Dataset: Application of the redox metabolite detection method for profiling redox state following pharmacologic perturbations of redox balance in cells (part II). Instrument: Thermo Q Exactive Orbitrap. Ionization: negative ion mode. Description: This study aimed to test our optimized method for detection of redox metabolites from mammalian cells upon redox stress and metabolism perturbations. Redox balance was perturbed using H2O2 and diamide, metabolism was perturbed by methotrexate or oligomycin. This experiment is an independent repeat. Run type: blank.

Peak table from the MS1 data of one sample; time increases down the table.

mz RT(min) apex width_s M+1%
233.191 1.98 1.8e4 9 -
299.149 1.98 1.7e4 13 -
261.134 1.98 1.5e4 9 -
505.209 1.98 1.4e4 9 -
280.236 2.00 2.9e4 24 -
483.948 2.00 1.5e4 7 -
86.025 2.02 2.9e4 65 -
311.223 2.02 2.3e4 9 -
309.280 2.02 2.1e4 7 -
245.039 2.02 2.1e4 9 -
313.175 2.02 2.1e4 17 -
233.104 2.02 2.0e4 7 -
280.903 2.02 2.0e4 17 -
355.099 2.02 1.8e4 4 -
298.130 2.02 1.6e4 11 -
311.296 2.02 1.4e4 9 -
92.022 2.05 3.4e4 59 -
250.948 2.05 2.1e4 9 -
243.160 2.05 2.0e4 4 -
403.265 2.05 2.0e4 22 -
269.916 2.05 1.9e4 13 -
270.099 2.05 1.8e4 7 -
283.119 2.05 1.7e4 7 -
306.877 2.05 1.7e4 4 -
243.124 2.05 1.5e4 20 -
223.134 2.09 3.5e4 11 -
140.035 2.09 3.3e4 11 -
394.966 2.09 2.6e4 23 -
226.181 2.09 2.3e4 15 -
243.180 2.09 2.3e4 9 -
156.057 2.09 2.3e4 15 -
243.088 2.09 2.3e4 7 -
215.057 2.09 2.1e4 9 -
386.183 2.09 1.8e4 9 -
224.058 2.09 1.6e4 7 -
238.913 2.09 1.5e4 9 -
135.057 2.12 3.2e4 17 -
142.051 2.12 2.9e4 31 -
103.040 2.12 2.7e4 11 -
166.062 2.12 2.6e4 68 -
332.890 2.12 2.5e4 14 -
401.292 2.12 2.1e4 13 -
232.925 2.12 1.9e4 9 -
257.239 2.12 1.9e4 13 -
299.259 2.12 1.7e4 4 -
240.089 2.12 1.5e4 7 -
286.923 2.12 1.5e4 7 -
125.900 2.16 3.2e4 9 -
234.150 2.16 3.0e4 20 -
227.129 2.16 2.8e4 38 -
228.161 2.16 2.7e4 9 -
240.144 2.16 2.5e4 17 -
197.118 2.16 2.5e4 11 -
265.164 2.16 2.1e4 15 -
152.045 2.16 2.1e4 13 -
225.150 2.16 2.0e4 24 -
328.017 2.16 1.9e4 7 -
514.285 2.16 1.6e4 7 -
293.195 2.16 1.5e4 9 -
423.235 2.16 1.5e4 7 -
337.205 2.16 1.5e4 4 -
375.978 2.16 1.4e4 4 -
466.988 2.16 1.4e4 15 -
170.028 2.20 3.6e4 24 -
187.134 2.20 3.4e4 24 -
92.025 2.20 3.3e4 15 -
236.174 2.20 3.1e4 17 -
227.093 2.20 3.1e4 18 -
150.067 2.20 3.1e4 26 -
119.035 2.20 2.8e4 37 -
132.057 2.20 2.7e4 42 -
270.252 2.20 2.6e4 11 -
80.012 2.20 2.5e4 13 -
397.199 2.20 2.5e4 7 -
299.099 2.20 2.5e4 15 -
127.040 2.20 2.5e4 15 -
249.171 2.20 2.4e4 7 -
381.204 2.20 2.4e4 35 -
251.165 2.20 2.4e4 17 -
229.145 2.20 2.2e4 15 -
94.030 2.20 2.2e4 24 -
225.161 2.20 2.0e4 20 -
262.153 2.20 1.8e4 7 -
295.138 2.20 1.8e4 9 -
257.140 2.20 1.8e4 9 -
306.986 2.20 1.7e4 7 -
329.234 2.20 1.7e4 9 -
299.044 2.20 1.6e4 15 -
306.877 2.20 1.6e4 9 -
241.181 2.20 1.5e4 7 -
269.104 2.20 1.5e4 9 -
298.247 2.20 1.5e4 4 -
239.093 2.20 1.5e4 4 -
291.160 2.20 1.4e4 7 -
154.015 2.23 3.4e4 83 -
197.082 2.23 2.9e4 11 -
259.107 2.23 2.9e4 13 -
152.072 2.23 2.8e4 15 -
114.056 2.23 2.4e4 31 -
245.039 2.23 2.3e4 9 -
123.009 2.23 2.1e4 11 -
229.109 2.23 1.9e4 9 -
270.100 2.23 1.7e4 4 -
386.183 2.23 1.6e4 7 -
281.902 2.23 1.5e4 9 -
298.047 2.23 1.5e4 11 -
312.902 2.25 2.5e4 20 -
223.109 2.25 1.9e4 13 -
215.093 2.27 3.0e4 33 -
170.102 2.27 2.9e4 15 -
161.009 2.27 2.9e4 26 -
185.046 2.27 2.5e4 11 -
242.104 2.27 2.5e4 26 -
194.082 2.27 2.4e4 11 -
126.945 2.27 2.4e4 11 -
116.072 2.27 2.1e4 20 -
224.166 2.27 1.9e4 20 -
288.887 2.27 1.7e4 7 -
241.109 2.27 1.5e4 11 -
273.076 2.27 1.5e4 13 -
328.880 2.31 2.9e4 7 -
250.948 2.31 2.3e4 11 -
105.056 2.31 2.3e4 9 -
135.020 2.31 2.2e4 31 -
226.109 2.31 2.0e4 20 -
231.088 2.31 1.9e4 28 -
251.166 2.31 1.9e4 7 -
352.895 2.31 1.6e4 15 -
133.066 2.34 2.7e4 11 -
140.035 2.34 2.6e4 13 -
116.035 2.34 2.5e4 22 -
158.036 2.34 2.3e4 13 -
221.082 2.34 2.1e4 18 -
165.067 2.34 2.1e4 13 -
223.077 2.34 1.9e4 11 -
156.067 2.34 1.8e4 17 -
394.851 2.34 1.5e4 9 -
243.160 2.38 2.5e4 16 -
146.036 2.38 2.4e4 61 -
173.046 2.38 2.1e4 15 -
224.916 2.38 2.0e4 26 -
205.073 2.38 1.8e4 13 -
298.047 2.38 1.8e4 15 -
313.910 2.38 1.7e4 17 -
247.170 2.38 1.7e4 4 -
327.986 2.38 1.5e4 9 -
268.071 2.42 2.4e4 11 -
158.082 2.42 2.4e4 13 -
203.057 2.42 2.3e4 11 -
235.182 2.42 1.9e4 9 -
241.910 2.42 1.9e4 11 -
257.240 2.42 1.8e4 13 -
291.025 2.42 1.7e4 13 -
74.033 2.42 1.5e4 13 -
101.981 2.42 1.5e4 13 -
313.239 2.42 1.5e4 4 -
416.843 2.42 1.5e4 13 -
377.143 2.42 1.4e4 11 -
126.031 2.45 2.7e4 15 -
100.040 2.45 2.0e4 9 -
267.161 2.45 2.0e4 13 -
458.001 2.45 1.5e4 7 -
160.052 2.49 3.1e4 52 -
234.150 2.49 2.8e4 12 -
91.030 2.49 2.7e4 83 -
163.051 2.49 2.4e4 22 -
423.234 2.49 2.0e4 9 -
229.109 2.49 2.0e4 5 -
461.334 2.49 1.7e4 7 -
247.083 2.49 1.5e4 15 -
373.982 2.52 2.9e4 22 -
242.221 2.52 2.6e4 12 -
107.934 2.52 2.5e4 11 -
252.091 2.52 2.4e4 11 -
212.002 2.52 2.3e4 20 -
490.875 2.52 2.0e4 7 -
394.862 2.52 2.0e4 11 -
323.169 2.52 1.9e4 9 -
155.036 2.52 1.7e4 11 -
397.199 2.52 1.6e4 11 -
475.322 2.52 1.6e4 8 -
376.862 2.52 1.6e4 11 -
240.089 2.52 1.5e4 13 -
271.120 2.52 1.4e4 4 -
136.040 2.56 3.3e4 24 -
103.040 2.56 3.3e4 44 -
223.134 2.56 3.3e4 20 -
137.025 2.56 3.3e4 90 -
153.031 2.56 2.9e4 17 -
207.012 2.56 2.9e4 15 -
111.045 2.56 2.5e4 33 -
229.145 2.56 1.7e4 13 -
155.046 2.56 1.6e4 11 -
328.156 2.56 1.6e4 9 -
351.161 2.56 1.5e4 7 -
173.082 2.60 3.3e4 72 -
111.937 2.60 3.0e4 50 -
328.926 2.60 2.8e4 13 -
143.036 2.60 2.6e4 13 -
227.093 2.60 2.3e4 10 -
86.025 2.60 2.2e4 9 -
298.247 2.60 2.2e4 7 -
175.062 2.60 2.1e4 11 -
243.088 2.60 2.1e4 9 -
295.207 2.60 2.1e4 11 -
146.072 2.60 1.9e4 11 -
251.032 2.60 1.7e4 11 -
393.958 2.60 1.6e4 7 -
239.068 2.60 1.5e4 4 -
299.044 2.60 1.5e4 7 -
431.031 2.60 1.4e4 11 -
699.482 2.63 3.6e4 12 -
150.067 2.63 3.3e4 37 -
140.035 2.63 3.1e4 59 -
250.153 2.63 2.9e4 14 -
126.945 2.63 2.8e4 13 -
189.078 2.63 2.5e4 15 -
141.056 2.63 2.2e4 11 -
328.017 2.63 2.0e4 7 -
233.104 2.63 1.9e4 39 -
454.318 2.63 1.9e4 4 -
471.142 2.63 1.9e4 4 -
262.153 2.63 1.9e4 7 -
227.166 2.63 1.7e4 9 -
247.171 2.63 1.7e4 7 -
309.280 2.63 1.7e4 11 -
255.124 2.63 1.6e4 7 -
398.863 2.63 1.6e4 31 -
315.056 2.63 1.4e4 7 -
190.062 2.67 2.9e4 37 -
156.067 2.67 2.7e4 22 -
132.020 2.67 2.5e4 11 -
316.141 2.67 1.9e4 7 -
226.109 2.67 1.8e4 7 -
386.183 2.67 1.6e4 7 -
224.166 2.67 1.6e4 22 -
286.923 2.67 1.6e4 15 -
257.104 2.67 1.4e4 4 -
126.020 2.71 3.0e4 70 -
225.150 2.71 2.0e4 7 -
125.097 2.71 1.9e4 11 -
199.062 2.71 1.9e4 9 -
139.077 2.71 1.8e4 9 -
458.001 2.71 1.5e4 13 -
235.182 2.71 1.5e4 7 -
268.071 2.73 2.2e4 17 -
262.145 2.73 1.5e4 15 -
127.040 2.74 3.1e4 42 -
125.900 2.74 3.1e4 35 -
265.164 2.74 2.2e4 11 -
464.992 2.74 2.0e4 7 -
230.155 2.74 1.5e4 4 -
145.087 2.78 3.2e4 22 -
125.061 2.78 2.7e4 31 -
123.020 2.78 2.7e4 9 -
341.197 2.78 2.6e4 23 -
281.902 2.78 2.4e4 9 -
149.995 2.78 2.2e4 13 -
101.981 2.78 2.0e4 11 -
142.051 2.78 1.8e4 9 -
280.904 2.78 1.6e4 33 -
251.148 2.78 1.5e4 11 -
245.104 2.78 1.4e4 7 -
90.010 2.82 3.1e4 35 -
88.040 2.82 3.0e4 70 -
170.102 2.82 2.8e4 26 -
240.143 2.82 2.8e4 3 -
282.911 2.82 2.8e4 9 -
206.163 2.82 2.7e4 20 -
153.092 2.82 2.6e4 28 -
126.056 2.82 2.5e4 17 -
260.929 2.82 2.5e4 33 -
175.062 2.82 2.3e4 13 -
204.078 2.82 2.2e4 9 -
152.046 2.82 2.1e4 15 -
262.153 2.82 2.1e4 7 -
228.161 2.82 2.0e4 7 -
267.161 2.82 1.8e4 17 -
423.223 2.82 1.8e4 13 -
271.228 2.82 1.7e4 17 -
123.009 2.82 1.6e4 11 -
313.175 2.82 1.6e4 7 -
153.031 2.85 2.9e4 13 -
136.040 2.85 2.7e4 33 -
341.207 2.85 1.9e4 9 -
309.280 2.85 1.7e4 8 -
351.161 2.85 1.6e4 9 -
227.129 2.89 3.4e4 27 -
86.025 2.89 3.1e4 26 -
125.900 2.89 3.0e4 11 -
152.072 2.89 2.7e4 26 -
115.007 2.89 2.6e4 28 -
125.024 2.89 2.6e4 15 -
135.057 2.89 2.4e4 15 -
365.177 2.89 2.3e4 7 -
250.948 2.89 2.1e4 7 -
257.239 2.89 2.1e4 8 -
426.860 2.89 2.1e4 11 -
139.077 2.89 2.0e4 13 -
316.141 2.89 1.8e4 7 -
244.084 2.89 1.5e4 9 -
394.851 2.89 1.5e4 15 -
423.235 2.89 1.5e4 9 -
259.106 2.91 2.0e4 26 -
105.989 2.93 2.9e4 17 -
249.171 2.93 2.8e4 11 -
239.129 2.93 2.5e4 11 -
522.323 2.93 2.4e4 7 -
217.073 2.93 2.3e4 15 -
227.093 2.93 2.2e4 20 -
113.036 2.93 2.1e4 9 -
224.878 2.93 1.8e4 16 -
245.104 2.93 1.6e4 7 -
226.109 2.93 1.6e4 13 -
275.013 2.93 1.5e4 7 -
198.990 2.96 3.2e4 22 -
119.035 2.96 2.6e4 26 -
235.182 2.96 2.5e4 15 -
135.020 2.96 2.2e4 17 -
398.022 2.96 2.2e4 7 -
270.252 2.96 2.0e4 17 -
327.985 2.96 1.9e4 9 -
299.149 2.96 1.8e4 15 -
299.099 2.96 1.8e4 7 -
74.025 2.96 1.7e4 9 -
229.145 2.96 1.7e4 22 -
185.046 2.96 1.7e4 13 -
299.044 2.96 1.7e4 20 -
228.161 2.96 1.6e4 11 -
325.157 2.96 1.6e4 11 -
283.256 2.98 2.8e4 26 -
165.997 3.00 2.3e4 9 -
313.239 3.00 2.3e4 15 -
206.938 3.00 2.1e4 13 -
158.036 3.00 2.0e4 15 -
225.161 3.00 1.8e4 7 -
248.928 3.00 1.7e4 7 -
251.032 3.00 1.5e4 9 -
211.134 3.03 3.6e4 59 -
116.072 3.03 2.5e4 66 -
111.045 3.03 2.5e4 13 -
229.072 3.03 2.5e4 7 -
223.077 3.03 2.2e4 7 -
121.066 3.03 2.2e4 11 -
149.010 3.03 2.0e4 11 -
224.166 3.03 1.9e4 20 -
167.046 3.03 1.6e4 13 -
306.985 3.03 1.5e4 4 -
92.025 3.07 3.1e4 33 -
207.012 3.07 2.6e4 33 -
125.036 3.07 2.5e4 33 -
209.091 3.07 2.3e4 11 -
351.162 3.07 1.5e4 7 -
266.151 3.07 1.4e4 26 -
245.039 3.09 2.2e4 12 -
156.067 3.11 3.2e4 33 -
165.067 3.11 2.6e4 20 -
213.078 3.11 2.3e4 31 -
273.917 3.11 2.2e4 20 -
116.035 3.11 2.0e4 11 -
133.066 3.11 1.9e4 11 -
298.047 3.11 1.9e4 9 -
213.150 3.11 1.9e4 11 -
426.860 3.11 1.8e4 7 -
273.076 3.11 1.8e4 7 -
281.902 3.11 1.7e4 9 -
466.988 3.11 1.6e4 9 -
298.247 3.11 1.5e4 11 -
309.102 3.13 1.8e4 20 -
134.036 3.14 2.8e4 24 -
125.900 3.14 2.8e4 11 -
170.102 3.14 2.7e4 13 -
409.167 3.14 2.5e4 13 -
103.040 3.14 2.1e4 9 -
158.082 3.14 1.8e4 13 -
221.182 3.14 1.7e4 20 -
398.022 3.14 1.7e4 7 -
423.183 3.14 1.6e4 11 -
418.867 3.14 1.6e4 7 -
269.140 3.14 1.6e4 4 -
523.940 3.14 1.6e4 7 -
215.129 3.14 1.4e4 9 -
155.072 3.18 3.4e4 24 -
93.018 3.18 2.6e4 24 -
401.292 3.18 2.1e4 11 -
227.093 3.18 1.9e4 9 -
241.181 3.18 1.7e4 7 -
197.082 3.18 1.7e4 13 -
229.072 3.18 1.6e4 9 -
141.056 3.22 2.9e4 17 -
206.163 3.22 2.7e4 13 -
129.039 3.22 2.3e4 11 -
240.144 3.22 2.2e4 26 -
161.009 3.22 2.2e4 17 -
177.129 3.22 1.8e4 11 -
353.216 3.22 1.7e4 13 -
377.143 3.22 1.6e4 7 -
309.280 3.22 1.6e4 11 -
136.942 3.25 3.3e4 85 -
189.078 3.25 2.4e4 24 -
